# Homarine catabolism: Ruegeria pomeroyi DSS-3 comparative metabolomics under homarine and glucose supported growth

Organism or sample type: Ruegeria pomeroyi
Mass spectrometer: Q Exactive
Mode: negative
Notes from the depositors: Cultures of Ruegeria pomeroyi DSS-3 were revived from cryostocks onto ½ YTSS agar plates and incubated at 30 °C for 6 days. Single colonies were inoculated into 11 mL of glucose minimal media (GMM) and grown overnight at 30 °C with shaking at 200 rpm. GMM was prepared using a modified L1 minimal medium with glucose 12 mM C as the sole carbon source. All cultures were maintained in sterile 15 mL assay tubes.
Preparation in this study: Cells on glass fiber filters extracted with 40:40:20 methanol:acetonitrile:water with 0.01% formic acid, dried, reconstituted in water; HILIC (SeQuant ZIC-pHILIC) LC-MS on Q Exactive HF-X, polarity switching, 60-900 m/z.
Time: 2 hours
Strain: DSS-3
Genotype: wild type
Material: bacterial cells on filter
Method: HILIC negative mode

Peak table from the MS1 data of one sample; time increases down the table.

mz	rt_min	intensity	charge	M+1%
106.0159	24.25	1.4e5	-	-
144.0193	24.25	1.2e5	-	-
214.0814	24.25	9.7e4	-	-
151.0696	24.25	7.9e4	-	-
185.0824	24.25	7.5e4	-	-
124.0586	24.25	5.7e4	-	-
95.0319	24.25	5.4e4	-	-
114.0378	24.26	9.7e4	-	-
84.0442	24.26	9.4e4	-	-
204.0409	24.26	8.8e4	-	-
73.0394	24.26	7.4e4	-	-
68.9969	24.28	7.8e4	-	-
166.0534	24.28	7.7e4	-	-
141.0005	24.28	7.2e4	-	-
144.0404	24.28	6.6e4	-	-
200.0935	24.28	5.9e4	-	-
121.0283	24.30	1.3e5	-	-
167.0646	24.30	9.2e4	-	-
123.0664	24.30	7.6e4	-	-
155.0088	24.30	7.6e4	-	-
250.0946	24.30	6.5e4	-	-
171.0302	24.30	6.1e4	-	-
63.9994	24.31	6.7e4	-	-
137.0539	24.33	2.4e5	-	-
227.0780	24.33	6.3e4	-	-
152.0343	24.33	5.9e4	-	-
136.9982	24.33	5.9e4	-	-
61.0036	24.34	1.0e5	-	-
107.0602	24.34	7.6e4	-	-
198.0779	24.34	7.2e4	-	-
151.0333	24.36	9.0e4	-	-
124.0267	24.36	8.5e4	-	-
127.9978	24.36	7.6e4	-	-
275.0898	24.36	7.6e4	-	-
148.0618	24.36	6.2e4	-	-
172.9760	24.36	4.9e4	-	-
192.0601	24.38	5.0e4	-	-
119.0603	24.39	7.1e4	-	-
124.0587	24.39	5.6e4	-	-
160.0247	24.39	4.6e4	-	-
125.0709	24.41	1.1e5	-	-
70.0286	24.41	1.1e5	-	-
105.0181	24.41	6.7e4	-	-
172.0355	24.41	6.7e4	-	-
119.0433	24.41	6.1e4	-	-
134.9598	24.41	5.2e4	-	-
117.0180	24.42	2.7e5	-	-
79.0289	24.42	2.1e5	-	-
90.0184	24.42	1.7e5	-	-
126.0661	24.42	9.1e4	-	-
156.9074	24.42	7.5e4	-	-
210.0878	24.42	7.5e4	-	-
217.0837	24.42	6.4e4	-	-
245.0678	24.42	5.9e4	-	-
99.0439	24.42	5.5e4	-	-
245.0792	24.42	5.3e4	-	-
71.0126	24.44	2.7e5	-	-
155.0565	24.44	9.2e4	-	-
164.0650	24.44	9.1e4	-	-
108.0320	24.44	7.2e4	-	-
127.0389	24.44	5.1e4	-	-
174.0301	24.45	1.2e5	-	-
103.0388	24.45	7.6e4	-	-
249.0627	24.45	7.5e4	-	-
241.0839	24.45	6.5e4	-	-
95.0319	24.45	5.5e4	-	-
115.0501	24.50	2.6e5	-	-
96.0317	24.50	2.0e5	-	-
247.0834	24.50	6.7e4	-	-
152.0091	24.50	5.5e4	-	-
184.0357	24.52	1.1e5	-	-
68.9969	24.52	7.9e4	-	-
150.0493	24.52	7.6e4	-	-
190.0808	24.52	6.7e4	-	-
227.0571	24.52	5.5e4	-	-
136.0393	24.52	5.0e4	-	-
220.0724	24.52	5.0e4	-	-
61.0154	24.53	8.9e4	-	-
61.0088	24.53	8.6e4	-	-
63.9611	24.53	7.9e4	-	-
162.0493	24.53	6.7e4	-	-
283.0684	24.53	6.5e4	-	-
200.0670	24.53	6.3e4	-	-
121.9984	24.53	5.9e4	-	-
208.0722	24.55	1.5e5	-	-
290.0895	24.55	1.0e5	-	-
197.0563	24.55	8.7e4	-	-
208.0835	24.55	7.8e4	-	-
279.0736	24.55	7.4e4	-	-
134.0236	24.55	6.9e4	-	-
170.0460	24.55	5.9e4	-	-
131.0087	24.55	5.8e4	-	-
106.0159	24.56	2.1e5	-	-
121.0032	24.56	2.1e5	-	-
90.0184	24.56	2.1e5	-	-
138.0186	24.56	1.7e5	-	-
156.0293	24.56	1.3e5	-	-
143.0088	24.56	7.9e4	-	-
211.0622	24.56	6.9e4	-	-
227.0782	24.56	6.7e4	-	-
204.0772	24.56	6.5e4	-	-
128.0535	24.56	6.1e4	-	-
213.0624	24.56	6.0e4	-	-
259.0950	24.56	6.0e4	-	-
143.0704	24.56	5.9e4	-	-
82.0160	24.58	1.1e5	-	-
239.0783	24.59	9.1e4	-	-
174.0777	24.59	8.9e4	-	-
230.1044	24.59	6.7e4	-	-
211.0468	24.59	6.4e4	-	-
306.0846	24.61	9.1e4	-	-
139.0332	24.61	7.3e4	-	-
96.0191	24.63	2.4e5	-	-
226.8240	24.63	9.1e4	-	-
260.0790	24.63	8.1e4	-	-
226.0731	24.63	7.9e4	-	-
84.9894	24.63	7.7e4	-	-
205.0362	24.63	7.3e4	-	-
147.0190	24.64	1.4e5	-	-
152.0343	24.64	8.0e4	-	-
152.0093	24.64	6.5e4	-	-
163.0697	24.64	5.3e4	-	-
89.0132	24.66	2.7e5	-	-
179.0454	24.66	1.4e5	-	-
234.0630	24.66	8.8e4	-	-
192.0883	24.66	8.0e4	-	-
222.0628	24.66	7.3e4	-	-
111.0381	24.66	6.5e4	-	-
107.0602	24.66	5.7e4	-	-
169.0359	24.67	7.4e4	-	-
214.0793	24.67	7.0e4	-	-
280.9054	24.67	6.2e4	-	-
228.0695	24.67	5.6e4	-	-
115.0388	24.69	1.7e5	-	-
142.0328	24.69	4.5e4	-	-
245.0789	24.70	6.1e4	-	-
162.0776	24.72	8.9e4	-	-
102.9874	24.72	7.7e4	-	-
202.0617	24.72	6.8e4	-	-
115.0218	24.73	8.2e4	-	-
226.8222	24.73	7.4e4	-	-
166.0535	24.73	7.2e4	-	-
141.0489	24.77	7.7e4	-	-
229.0727	24.77	7.4e4	-	-
73.0282	24.80	2.5e5	-	-
80.0129	24.80	1.4e5	-	-
188.9536	24.80	7.1e4	-	-
246.0630	24.80	5.7e4	-	-
66.0166	24.81	1.1e5	-	-
119.0603	24.81	8.1e4	-	-
192.0521	24.81	7.7e4	-	-
63.9611	24.81	6.8e4	-	-
68.9969	24.81	6.4e4	-	-
162.0493	24.81	5.1e4	-	-
250.0945	24.83	8.0e4	-	-
103.0388	24.83	5.8e4	-	-
283.0683	24.83	5.7e4	-	-
122.0712	24.83	5.5e4	-	-
115.0501	24.84	2.5e5	-	-
61.0168	24.84	8.6e4	-	-
124.0267	24.84	7.8e4	-	-
139.0251	24.84	5.6e4	-	-
119.0469	24.84	5.2e4	-	-
101.0232	24.86	3.6e5	-	-
132.0192	24.86	2.7e5	-	-
251.0784	24.86	8.8e4	-	-
253.0577	24.86	8.1e4	-	-
118.0287	24.86	6.2e4	-	-
134.0435	24.86	5.1e4	-	-
61.0024	24.87	1.1e5	-	-
136.0393	24.87	9.4e4	-	-
194.0676	24.87	7.5e4	-	-
190.0806	24.87	7.4e4	-	-
294.0846	24.87	6.2e4	-	-
252.0739	24.87	6.1e4	-	-
204.0409	24.87	5.9e4	-	-
186.0666	24.89	4.7e4	-	-
158.0351	24.92	2.4e5	-	-
125.0538	24.92	6.9e4	-	-
84.9894	24.93	1.1e5	-	-
163.0698	24.93	8.3e4	-	-
123.0382	24.95	2.2e5	-	-
